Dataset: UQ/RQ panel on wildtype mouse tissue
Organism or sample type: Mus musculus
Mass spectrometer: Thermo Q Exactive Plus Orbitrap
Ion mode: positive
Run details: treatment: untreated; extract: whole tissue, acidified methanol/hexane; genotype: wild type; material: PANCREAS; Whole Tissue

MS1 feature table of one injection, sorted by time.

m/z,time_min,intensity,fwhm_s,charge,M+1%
890.583,2.93,2.3e4,6,-,-
870.548,2.94,2.3e4,67,1,48
819.588,2.94,2.5e4,1,-,-
764.507,2.94,2.8e4,9,-,-
942.489,2.94,1.6e4,35,-,-
868.524,2.94,1.5e4,22,-,-
774.527,2.94,4.2e4,16,-,-
798.585,2.94,2.0e4,4,-,-
912.552,2.94,1.5e4,32,-,-
600.512,2.95,2.1e4,2,-,-
842.512,2.95,2.0e4,3,-,-
748.539,2.95,2.5e4,2,-,-
861.531,2.95,2.4e4,18,1,85
833.592,2.95,2.4e4,2,-,-
877.554,2.96,2.0e4,3,-,-
764.522,2.96,1.9e4,2,-,-
865.568,2.96,1.6e4,20,-,-
802.541,2.97,1.7e4,13,-,-
878.570,2.97,1.7e4,2,-,-
805.564,2.98,2.0e4,3,-,-
727.544,2.98,2.0e4,36,-,-
749.532,2.98,1.5e4,4,-,-
775.533,2.99,2.4e4,38,-,-
877.567,2.99,2.2e4,6,-,-
907.587,2.99,1.8e4,36,-,-
748.539,2.99,2.6e4,22,-,-
878.583,2.99,2.1e4,6,-,-
833.586,2.99,2.4e4,2,-,-
861.530,2.99,2.3e4,25,-,-
844.614,2.99,1.6e4,1,-,-
842.512,3.00,2.0e4,1,1,78
765.531,3.00,1.7e4,13,-,-
854.568,3.01,1.5e4,4,-,-
890.576,3.04,2.1e4,12,-,-
874.527,3.06,1.9e4,17,1,51
815.539,3.10,2.6e4,19,-,-
600.506,3.10,2.4e4,48,-,-
749.518,3.11,2.2e4,4,-,-
877.559,3.11,1.9e4,10,-,-
798.609,3.13,2.4e4,12,-,-
764.524,3.14,2.1e4,14,-,-
842.528,3.15,1.7e4,14,-,-
828.511,3.16,2.5e4,37,-,-
774.528,3.21,3.9e4,5,-,-
877.570,3.25,2.3e4,3,-,-
820.573,3.28,2.0e4,10,-,-
815.556,3.29,2.4e4,6,-,-
842.509,3.29,2.2e4,22,-,-
774.549,3.31,3.3e4,25,-,-
878.566,3.31,1.8e4,11,-,-
890.582,3.32,2.4e4,23,-,-
846.624,3.32,2.0e4,8,-,-
700.530,3.32,1.7e4,22,-,-
764.608,3.37,1.5e4,5,-,-
798.585,3.38,1.8e4,12,-,-
815.540,3.41,2.5e4,6,-,-
820.578,3.41,1.8e4,6,-,-
833.596,3.44,2.0e4,5,-,-
736.476,3.44,1.5e4,9,-,-
764.507,3.45,2.3e4,17,-,-
748.538,3.46,2.2e4,6,-,-
862.535,3.46,1.8e4,32,-,-
844.616,3.48,1.8e4,4,-,-
865.569,3.48,1.6e4,30,-,-
774.530,3.49,3.2e4,6,-,-
820.588,3.53,2.0e4,6,-,-
815.541,3.54,2.9e4,22,-,-
846.605,3.54,1.6e4,11,-,-
880.582,3.55,2.2e4,3,-,-
870.554,3.57,2.0e4,17,-,-
748.535,3.62,1.9e4,2,-,-
774.526,3.63,3.5e4,2,-,-
870.547,3.64,1.7e4,6,1,77
874.534,3.68,2.5e4,20,1,57
857.524,3.70,1.5e4,27,-,-
749.533,3.72,1.7e4,43,-,-
764.605,3.75,1.8e4,17,-,-
682.567,3.78,2.7e4,6,1,45
764.526,3.78,1.8e4,20,-,-
862.534,3.78,1.8e4,22,-,-
798.587,3.79,2.3e4,17,-,-
722.559,3.80,2.4e4,4,-,-
870.551,3.81,1.8e4,10,-,-
865.574,3.85,1.9e4,12,-,-
843.665,3.85,1.8e4,7,-,-
903.586,3.86,3.1e4,61,-,-
861.534,3.86,2.2e4,37,-,-
749.515,3.86,2.0e4,11,-,-
717.531,3.86,1.6e4,38,-,-
863.565,3.88,2.8e4,34,-,-
864.549,3.88,2.1e4,9,-,-
765.533,3.88,1.7e4,8,-,-
875.538,3.88,1.6e4,17,-,-
774.550,3.89,3.9e4,18,1,58
878.574,3.89,2.5e4,35,-,-
600.510,3.90,2.5e4,19,-,-
826.563,3.90,2.1e4,15,-,-
860.505,3.91,2.8e4,4,-,-
854.569,3.91,1.9e4,15,1,58
721.559,3.91,1.9e4,10,-,-
631.560,3.91,1.9e4,19,-,-
815.556,3.92,2.8e4,10,-,-
856.570,3.92,2.7e4,5,-,-
907.585,3.92,1.9e4,25,-,-
802.651,3.92,1.9e4,8,-,-
803.536,3.92,1.8e4,6,-,-
828.545,3.94,4.0e4,10,1,49
900.552,3.94,3.2e4,13,-,-
712.487,3.94,3.0e4,9,1,53
890.581,3.94,2.5e4,16,-,-
655.567,3.94,2.2e4,63,-,-
737.578,3.94,2.1e4,10,-,-
717.543,3.95,2.6e4,7,-,-
928.580,3.95,1.9e4,8,-,-
883.531,3.95,1.8e4,6,-,-
831.552,3.95,1.7e4,9,-,-
786.901,3.96,4.0e4,14,-,-
786.840,3.96,3.4e4,9,-,-
758.854,3.96,3.4e4,14,-,-
653.547,3.96,3.0e4,31,1,57
844.624,3.96,2.4e4,23,-,-
866.652,3.96,2.2e4,7,-,-
758.797,3.97,3.5e4,11,-,-
621.484,3.97,2.6e4,5,-,-
801.660,3.97,1.9e4,9,-,-
623.500,3.98,3.7e4,12,1,59
846.613,3.98,3.5e4,23,-,-
884.540,3.98,3.1e4,15,-,-
693.526,3.98,2.5e4,10,-,-
856.554,3.98,2.3e4,5,-,-
635.463,3.98,2.1e4,6,-,-
799.556,3.98,1.8e4,17,-,-
954.789,3.99,2.9e4,13,1,61
758.210,3.99,1.9e4,69,-,-
648.477,3.99,1.7e4,4,-,-
803.637,3.99,1.7e4,3,-,-
622.485,3.99,1.7e4,4,-,-
765.519,4.00,4.4e4,12,-,-
786.297,4.00,4.0e4,10,-,-
820.602,4.00,3.4e4,7,-,-
758.280,4.00,3.3e4,14,-,-
830.672,4.00,2.6e4,7,1,63
903.756,4.00,2.1e4,13,-,-
862.629,4.00,2.0e4,14,-,-
700.533,4.01,3.7e4,7,-,-
758.343,4.01,2.3e4,5,-,-
611.539,4.01,2.3e4,17,-,-
890.592,4.01,1.7e4,4,-,-
786.362,4.02,2.8e4,4,-,-
900.744,4.02,2.6e4,12,-,-
701.550,4.02,2.3e4,6,-,-
694.486,4.02,2.0e4,28,-,-
902.754,4.03,3.8e4,10,-,-
749.513,4.03,3.5e4,14,-,-
866.676,4.03,3.4e4,8,-,-
717.539,4.03,3.1e4,4,-,-
800.651,4.03,3.1e4,12,-,-
775.625,4.03,2.8e4,9,-,-
860.621,4.03,1.7e4,9,-,-
721.489,4.04,4.4e4,7,-,-
676.524,4.04,3.4e4,20,-,-
848.627,4.04,1.9e4,13,-,-
675.499,4.06,2.5e4,17,-,-
857.534,4.06,1.6e4,6,-,-
645.380,4.06,1.6e4,9,-,-
775.550,4.07,2.2e4,6,-,-
938.450,4.07,1.9e4,9,-,-
814.528,4.08,3.2e4,4,-,-
817.468,4.08,1.9e4,2,-,-
892.670,4.08,1.6e4,23,-,-
804.569,4.09,4.2e4,2,-,-
689.519,4.09,3.1e4,9,-,-
640.557,4.09,1.9e4,3,-,-
638.657,4.09,1.8e4,11,1,44
696.495,4.10,4.6e4,7,1,61
723.507,4.10,3.8e4,17,-,-
616.465,4.10,3.4e4,32,-,-
908.536,4.10,2.1e4,4,-,-
878.499,4.11,3.4e4,8,-,-
617.452,4.11,1.8e4,4,-,-
934.624,4.11,1.6e4,3,-,-
710.491,4.11,1.6e4,6,-,-
682.494,4.11,1.5e4,15,-,-
660.493,4.12,2.7e4,10,-,-
717.549,4.13,3.9e4,7,-,-
755.562,4.13,2.8e4,4,-,-
691.524,4.13,1.8e4,5,-,-
920.695,4.13,1.8e4,4,-,-
631.476,4.13,1.6e4,9,-,-
699.514,4.14,1.8e4,6,-,-
737.543,4.14,1.5e4,5,-,-
710.594,4.15,2.7e4,6,-,-
918.691,4.15,2.0e4,6,-,-
867.658,4.15,2.0e4,13,-,-
698.532,4.16,3.3e4,7,-,-
670.521,4.16,2.7e4,18,-,-
611.627,4.16,2.5e4,18,-,-
674.506,4.16,2.3e4,4,-,-
646.476,4.16,1.6e4,7,-,-
919.707,4.16,1.5e4,5,-,-
648.983,4.17,4.5e4,11,-,-
707.531,4.17,3.6e4,15,-,-
692.524,4.17,3.3e4,6,-,-
665.006,4.17,3.3e4,13,-,-
687.548,4.17,3.3e4,9,-,-
781.083,4.17,3.3e4,10,-,-
635.990,4.17,3.2e4,12,-,-
723.044,4.17,3.1e4,14,-,-
752.069,4.17,3.1e4,12,-,-
610.500,4.17,3.0e4,17,-,-
907.558,4.17,2.5e4,5,-,-
731.567,4.17,2.5e4,7,-,-
775.583,4.17,2.4e4,6,-,-
757.584,4.17,2.2e4,2,-,-
885.686,4.17,1.9e4,5,-,-
741.555,4.17,1.8e4,6,-,-
921.713,4.17,1.6e4,4,-,-
643.526,4.18,3.1e4,8,-,-
608.483,4.18,2.4e4,10,-,-
839.124,4.18,2.3e4,9,-,-
697.511,4.18,2.0e4,9,-,-
936.554,4.18,2.0e4,3,-,-
666.561,4.19,1.7e4,4,-,-
606.469,4.20,3.9e4,13,2,72
810.108,4.20,2.7e4,13,-,-
617.465,4.20,2.5e4,9,-,-
608.474,4.20,2.0e4,12,-,-
727.540,4.20,1.6e4,5,-,-
693.542,4.21,4.0e4,6,-,-
649.496,4.21,3.1e4,11,-,-
701.563,4.21,2.8e4,7,-,-
905.524,4.21,1.7e4,18,-,-
728.580,4.22,4.7e4,6,-,-
838.632,4.22,3.8e4,6,-,-
694.025,4.22,3.4e4,12,-,-
638.551,4.22,2.7e4,5,-,-
679.470,4.22,2.5e4,5,-,-
830.631,4.22,2.4e4,9,1,80
952.703,4.22,2.0e4,4,1,63
613.513,4.22,1.7e4,18,-,-
794.086,4.23,4.5e4,12,1,26
822.612,4.23,4.4e4,20,1,62
766.519,4.23,4.2e4,4,1,49
880.637,4.23,3.7e4,11,1,81
645.499,4.23,2.7e4,16,-,-
836.559,4.23,2.1e4,4,-,-
925.670,4.23,2.0e4,10,1,76
893.722,4.23,2.0e4,5,-,-
929.657,4.23,1.9e4,3,-,-
685.527,4.23,1.8e4,2,-,-
650.534,4.23,1.8e4,3,-,-
868.155,4.23,1.6e4,4,-,-
731.424,4.23,1.6e4,6,-,-
693.019,4.23,1.5e4,10,-,-
772.620,4.24,4.1e4,3,-,-
643.519,4.24,4.1e4,3,-,-
809.604,4.24,4.0e4,4,-,-
774.431,4.24,3.9e4,6,-,-
607.388,4.24,3.8e4,3,-,-
601.475,4.24,3.6e4,16,-,-
640.543,4.24,3.5e4,11,-,-
851.622,4.24,3.1e4,9,2,67
659.516,4.24,2.9e4,12,-,-
814.641,4.24,2.5e4,10,-,-
615.481,4.24,2.5e4,11,-,-
630.502,4.24,2.2e4,17,-,-
839.660,4.24,2.0e4,12,-,-
712.573,4.24,2.0e4,5,-,-
790.539,4.24,1.9e4,10,-,-
802.609,4.24,1.9e4,12,-,-
829.629,4.24,1.9e4,5,-,-
866.667,4.24,1.9e4,9,-,-
847.621,4.24,1.9e4,17,-,-
676.535,4.24,1.8e4,6,-,-
968.681,4.24,1.8e4,10,1,88
647.454,4.24,1.6e4,6,-,-
688.530,4.25,4.4e4,7,-,-
861.474,4.25,3.6e4,21,-,-
881.293,4.25,3.1e4,8,-,-
840.668,4.25,3.1e4,5,-,-
835.573,4.25,2.6e4,4,-,-
956.727,4.25,2.2e4,14,-,-
666.555,4.25,2.2e4,4,-,-
879.605,4.25,1.9e4,4,-,-
724.619,4.25,1.7e4,9,-,-
913.714,4.25,1.6e4,7,-,-
876.660,4.25,1.6e4,9,-,-
839.139,4.25,1.6e4,4,-,-
818.451,4.26,2.8e4,15,-,-
714.541,4.26,2.0e4,5,-,-
841.659,4.26,2.0e4,12,-,-
858.658,4.26,1.8e4,6,-,-
920.709,4.26,1.8e4,7,-,-
822.604,4.27,4.3e4,7,2,70
657.517,4.27,3.7e4,10,-,-
624.547,4.27,2.5e4,6,-,-
721.559,4.27,1.7e4,9,-,-
887.655,4.27,1.7e4,7,-,-
870.697,4.27,1.6e4,12,-,-
684.551,4.28,3.7e4,6,1,51
879.286,4.28,3.7e4,10,1,55
884.681,4.28,2.7e4,10,-,-
629.521,4.28,1.9e4,6,-,-
695.599,4.28,1.9e4,6,-,-
671.538,4.28,1.6e4,5,-,-
909.690,4.29,4.0e4,9,1,62
838.646,4.29,3.4e4,4,-,-
652.554,4.29,3.3e4,16,-,-
742.573,4.29,2.9e4,12,-,-
868.685,4.29,2.8e4,9,-,-
746.554,4.29,2.8e4,5,-,-
773.595,4.29,2.6e4,12,-,-
747.529,4.29,2.4e4,4,-,-
836.601,4.29,2.4e4,2,-,-
633.992,4.29,2.3e4,12,-,-
845.637,4.29,2.2e4,11,-,-
840.681,4.29,2.2e4,5,-,-
819.607,4.29,2.2e4,18,-,-
803.599,4.29,1.9e4,3,-,-
915.680,4.29,1.8e4,7,-,-
933.698,4.29,1.7e4,9,-,-
602.477,4.29,1.7e4,7,-,-
914.709,4.29,1.6e4,5,-,-
825.652,4.29,1.6e4,6,-,-
833.579,4.29,1.6e4,9,-,-
775.428,4.29,1.5e4,4,-,-
861.501,4.30,3.3e4,6,-,-
701.554,4.30,3.3e4,10,-,-
692.032,4.30,3.1e4,10,-,-
638.563,4.30,2.9e4,4,-,-
912.710,4.30,2.8e4,8,-,-
908.679,4.30,2.3e4,12,-,-
755.570,4.30,2.2e4,10,-,-
680.588,4.30,2.2e4,4,-,-
743.578,4.30,2.2e4,9,-,-
815.643,4.30,2.1e4,6,-,-
710.619,4.30,1.9e4,2,-,-
801.615,4.30,1.9e4,11,-,-
955.722,4.30,1.6e4,6,-,-
604.970,4.30,1.6e4,13,-,-
939.722,4.30,1.5e4,6,-,-
916.672,4.30,1.5e4,7,-,-
621.438,4.31,3.3e4,29,-,-
663.013,4.31,2.9e4,10,-,-
922.735,4.31,2.0e4,9,-,-
972.742,4.31,2.0e4,8,-,-
618.484,4.31,1.7e4,9,-,-
872.641,4.31,1.7e4,7,-,-
685.538,4.32,2.1e4,2,-,-
628.604,4.32,1.8e4,17,-,-
817.600,4.32,1.6e4,9,-,-
734.566,4.34,3.1e4,7,-,-
813.636,4.34,2.6e4,10,-,-
831.656,4.34,2.3e4,4,-,-
731.558,4.34,2.2e4,7,-,-
913.723,4.34,2.0e4,4,-,-
926.725,4.34,2.0e4,8,-,-
887.673,4.34,1.8e4,8,-,-
808.657,4.35,3.9e4,5,1,64
769.562,4.35,1.6e4,2,-,-
853.666,4.35,1.5e4,5,-,-
609.562,4.35,1.5e4,3,-,-
766.536,4.36,3.3e4,10,-,-
643.527,4.36,3.3e4,13,-,-
688.522,4.36,3.1e4,9,-,-
868.700,4.36,2.5e4,7,-,-
780.558,4.36,2.4e4,3,-,-
701.416,4.36,1.9e4,6,-,-
931.693,4.36,1.8e4,15,-,-
828.677,4.36,1.7e4,2,-,-
905.662,4.36,1.7e4,4,-,-
702.536,4.37,2.8e4,9,-,-
789.640,4.37,2.5e4,3,1,60
684.540,4.38,3.1e4,8,-,-
658.515,4.38,2.9e4,7,-,-
733.557,4.38,2.3e4,6,-,-
867.697,4.38,2.1e4,4,-,-
927.722,4.38,1.7e4,3,-,-
893.698,4.39,4.5e4,6,-,-
638.571,4.39,3.8e4,18,1,50
865.669,4.39,3.1e4,9,-,-
911.717,4.39,3.0e4,12,-,-
815.636,4.39,2.8e4,5,-,-
713.436,4.39,2.7e4,10,-,-
801.605,4.39,2.0e4,6,-,-
818.595,4.39,1.8e4,7,-,-
924.747,4.39,1.7e4,5,-,-
713.563,4.39,1.6e4,10,-,-
845.643,4.39,1.6e4,3,-,-
869.716,4.40,2.5e4,14,1,72
917.712,4.40,2.4e4,4,-,-
775.568,4.40,2.4e4,15,-,-
699.552,4.40,2.1e4,9,-,-
936.723,4.40,2.0e4,8,-,-
918.704,4.40,1.8e4,12,-,-
682.604,4.40,1.7e4,9,-,-
844.644,4.40,1.7e4,4,-,-
799.611,4.40,1.7e4,4,-,-
865.153,4.41,4.6e4,6,2,89
752.508,4.41,3.8e4,6,-,-
